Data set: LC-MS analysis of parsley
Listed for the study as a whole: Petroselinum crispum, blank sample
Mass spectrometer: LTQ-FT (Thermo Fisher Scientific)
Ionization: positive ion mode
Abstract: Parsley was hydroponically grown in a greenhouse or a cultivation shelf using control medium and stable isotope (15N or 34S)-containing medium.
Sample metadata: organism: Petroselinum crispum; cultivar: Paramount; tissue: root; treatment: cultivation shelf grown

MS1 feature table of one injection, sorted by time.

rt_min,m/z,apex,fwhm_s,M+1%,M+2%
29.02,518.2225,2.9e4,16,36,-
29.09,600.2277,3.8e4,14,36,-
29.16,606.2233,6.7e4,16,28,-
29.20,589.1967,9.6e4,14,19,-
29.23,455.7045,7.0e4,10,47,-
29.23,602.7516,5.6e4,12,73,-
29.23,277.0915,4.7e4,14,10,-
29.23,614.3061,4.3e4,8,-,-
29.23,691.0920,3.6e4,10,-,-
29.23,552.8740,3.6e4,8,-,-
29.26,552.8989,3.5e4,14,-,-
29.26,308.6573,3.4e4,6,37,-
29.26,177.0536,2.9e4,13,-,-
29.29,614.3300,3.4e4,16,-,-
29.29,691.1171,3.0e4,14,-,-
30.01,220.1178,6.9e4,23,11,-
30.01,220.1173,4.2e4,36,17,-
30.37,494.1865,6.3e4,15,19,-
30.40,582.1661,3.4e4,17,19,-
30.69,339.0919,4.9e4,32,11,-
31.11,467.1521,6.2e4,19,19,8
31.11,451.1782,3.6e4,29,20,-
31.22,552.1918,3.4e4,13,25,-
31.25,502.1761,8.2e4,15,20,4
31.25,425.0922,3.3e4,15,14,-
31.50,464.1758,3.7e4,15,18,-
31.62,582.1661,8.2e4,17,27,-
31.72,474.1727,4.9e4,15,23,3
31.83,480.2197,3.1e4,32,20,-
32.29,520.1656,4.1e4,15,20,-
32.44,442.1915,6.3e4,32,19,-
32.51,413.1411,1.3e5,26,15,-
32.82,480.1707,8.8e4,15,19,-
32.86,326.1443,4.6e4,33,-,-
33.13,468.2336,4.3e4,11,22,-
33.23,575.1965,7.6e4,16,21,5
33.23,513.2075,3.0e4,14,23,-
33.27,667.2337,7.8e4,12,34,9
33.27,450.1966,6.7e4,30,-,-
33.27,610.2336,4.3e4,22,31,-
33.27,205.0966,4.0e4,8,-,-
33.33,637.2596,1.1e5,12,28,6
33.40,567.2542,6.0e4,16,27,-
33.46,188.0697,5.6e4,16,-,-
33.50,797.2964,5.0e4,24,38,9
33.53,623.2074,3.3e4,18,37,-
33.57,589.2055,6.9e4,25,25,-
33.60,614.3401,4.3e4,18,-,-
33.60,552.9075,4.0e4,13,-,-
33.60,656.2733,3.3e4,25,21,-
33.67,188.0705,9.7e4,17,12,-
33.67,188.0699,8.4e4,21,13,-
33.67,409.1865,6.7e4,13,24,-
33.67,614.3195,5.3e4,19,-,-
33.67,552.8908,4.7e4,17,-,-
33.67,691.1149,4.2e4,13,-,-
33.67,519.2123,3.6e4,60,28,-
33.67,516.9741,3.1e4,36,-,-
33.67,502.6341,2.9e4,9,-,-
33.70,614.3287,3.8e4,15,-,-
33.73,655.2698,1.0e5,23,-,-
33.73,817.2657,3.5e4,11,49,-
33.73,733.3379,3.3e4,13,29,-
33.73,552.8977,3.3e4,15,-,-
33.76,649.2960,4.8e4,13,34,-
33.76,254.0655,4.6e4,11,-,-
33.76,687.3324,3.6e4,19,35,-
33.79,691.1032,3.4e4,19,-,-
33.88,879.2875,3.1e4,27,41,-
33.92,910.3184,5.5e4,13,-,-
33.96,339.0919,7.1e4,12,17,-
33.99,613.1761,5.0e4,26,32,6
34.03,538.1764,1.1e5,13,20,3
34.03,389.1077,3.5e4,17,16,-
34.10,416.1184,9.6e4,34,-,-
34.20,893.2921,4.0e4,29,42,17
34.20,447.1495,3.9e4,31,23,-
34.23,339.0920,8.1e4,16,-,-
34.33,538.2127,1.3e5,23,21,-
34.33,359.1334,7.0e4,23,-,-
34.33,386.2019,6.3e4,27,15,-
34.47,436.1811,3.3e4,17,22,-
34.47,482.1654,2.9e4,13,19,-
34.62,318.1181,4.2e4,11,14,-
34.62,1093.7579,4.0e4,11,105,-
34.62,1094.0094,3.6e4,13,69,-
34.73,729.2231,3.7e4,19,36,6
34.84,351.1772,1.3e5,19,-,-
34.87,566.2439,3.1e4,26,30,-
34.91,531.2070,3.3e4,27,14,-
34.94,516.1974,6.1e4,27,26,-
34.98,684.2473,3.5e4,23,31,-
35.18,323.1964,4.2e4,15,17,-
35.18,697.2335,3.6e4,27,34,-
35.32,478.2214,9.8e4,23,20,3
35.57,665.2280,1.3e5,23,27,-
35.57,434.2018,3.4e4,27,-,-
35.60,337.1756,6.9e4,27,17,-
35.64,398.2018,1.3e5,19,14,-
35.67,421.2001,3.4e4,21,17,-
35.84,476.1758,1.3e5,27,18,-
35.91,379.2701,3.4e4,16,22,-
35.94,471.2433,7.5e4,16,19,-
36.05,502.2491,5.3e4,33,20,-
36.12,661.1971,6.0e4,23,31,-
36.12,696.2344,3.4e4,25,-,-
36.15,665.2284,4.0e4,19,40,-
36.15,682.2550,3.5e4,19,31,10
36.19,344.1338,1.4e5,31,13,-
36.25,768.2555,7.2e4,19,32,7
36.29,516.1925,3.0e4,27,27,-
36.43,541.2613,3.9e4,17,28,-
36.47,487.1920,6.3e4,13,22,-
36.47,478.1374,4.5e4,23,22,-
36.47,473.1903,3.9e4,13,36,-
36.47,504.2185,3.0e4,13,22,-
36.67,727.2076,8.7e4,18,31,9
36.77,753.2449,6.4e4,21,35,10
36.77,591.1916,4.4e4,19,27,-
37.14,480.2436,8.5e4,40,23,-
37.22,536.1972,7.2e4,25,27,-
37.22,519.1707,4.6e4,25,-,-
37.25,659.8188,4.9e4,11,69,-
37.25,751.2293,4.2e4,19,32,-
37.29,768.2557,1.0e5,21,35,6
37.33,448.2175,3.0e4,19,16,-
37.50,534.1816,4.2e4,27,-,-
37.53,697.1608,8.8e4,21,-,-
37.53,356.1160,5.8e4,17,16,-
37.60,482.2594,3.9e4,25,17,-
37.64,553.2756,6.3e4,21,23,-
37.64,698.1643,3.0e4,21,23,-
37.71,478.1917,6.3e4,27,22,-
37.85,783.2338,4.5e4,25,36,11
38.02,566.2077,7.5e4,25,25,5
38.08,727.1711,1.3e5,20,33,9
38.08,380.1913,3.8e4,18,18,-
38.15,915.3504,4.6e4,14,39,15
38.19,373.1280,3.6e4,44,20,-
38.22,522.2178,9.6e4,25,23,-
38.22,570.2177,9.5e4,46,30,5
38.26,851.4125,3.2e4,15,37,15
38.50,520.2021,7.7e4,23,22,-
38.57,676.2421,5.8e4,29,42,11
38.61,462.1425,7.2e4,13,17,-
38.64,681.2498,7.5e4,21,37,7
38.79,499.2383,3.7e4,65,24,-
38.92,813.2081,7.0e4,19,38,13
38.92,425.0924,3.5e4,27,18,-
39.00,480.2437,3.4e4,19,22,-
39.00,463.2173,3.4e4,17,21,-
39.07,589.2600,1.1e5,17,26,4
39.07,683.2655,3.1e4,23,37,-
39.17,727.1713,9.7e4,19,33,8
39.24,716.2667,3.3e4,25,15,-
39.38,679.2004,5.5e4,25,-,-
39.49,614.3265,3.5e4,19,-,-
39.49,552.8966,3.1e4,13,-,-
39.52,800.2829,7.1e4,21,36,12
39.52,486.1608,3.6e4,25,26,-
39.52,600.2586,3.0e4,17,26,-
39.59,465.2332,5.5e4,15,21,-
39.59,614.3347,3.1e4,10,-,-
39.62,482.2596,5.1e4,17,21,-
39.62,588.2499,3.5e4,29,-,-
39.62,473.1807,2.9e4,21,28,-
39.66,538.2130,1.2e5,19,27,-
39.66,571.2233,1.0e5,29,24,-
39.66,491.1804,5.8e4,23,27,-
39.66,583.1659,4.4e4,23,29,-
39.66,614.3134,3.8e4,46,-,-
39.66,552.8815,3.8e4,22,-,-
39.66,868.3246,3.1e4,23,36,-
39.66,531.1838,3.1e4,19,-,-
39.69,833.2869,8.6e4,23,45,12
39.69,359.1336,8.4e4,16,17,-
39.69,1034.4251,4.9e4,17,50,18
39.69,526.2161,4.6e4,23,25,-
39.69,1046.4096,4.2e4,12,47,17
39.69,341.1383,3.9e4,29,22,-
39.69,554.2599,2.9e4,27,35,-
39.73,600.1923,5.5e4,23,32,-
39.73,552.8737,3.6e4,8,-,-
39.73,691.0955,3.3e4,12,-,-
39.73,521.1865,3.0e4,21,31,-
39.76,399.2013,3.2e4,22,18,-
39.83,404.1185,3.3e4,23,-,-
39.83,592.2600,3.0e4,18,27,-
39.86,562.1765,5.9e4,23,22,-
39.86,413.1077,3.0e4,23,21,-
39.90,499.2384,3.6e4,20,22,-
39.93,885.3971,3.6e4,19,39,-
39.96,411.1133,3.1e4,23,15,-
40.00,552.8876,3.1e4,38,-,-
40.03,522.2179,1.2e5,15,23,-
40.03,783.2547,6.7e4,21,34,12
40.08,540.2074,9.3e4,21,23,-
40.08,373.1280,4.9e4,19,21,-
40.11,607.2018,3.7e4,28,-,-
40.15,608.2184,5.3e4,23,-,-
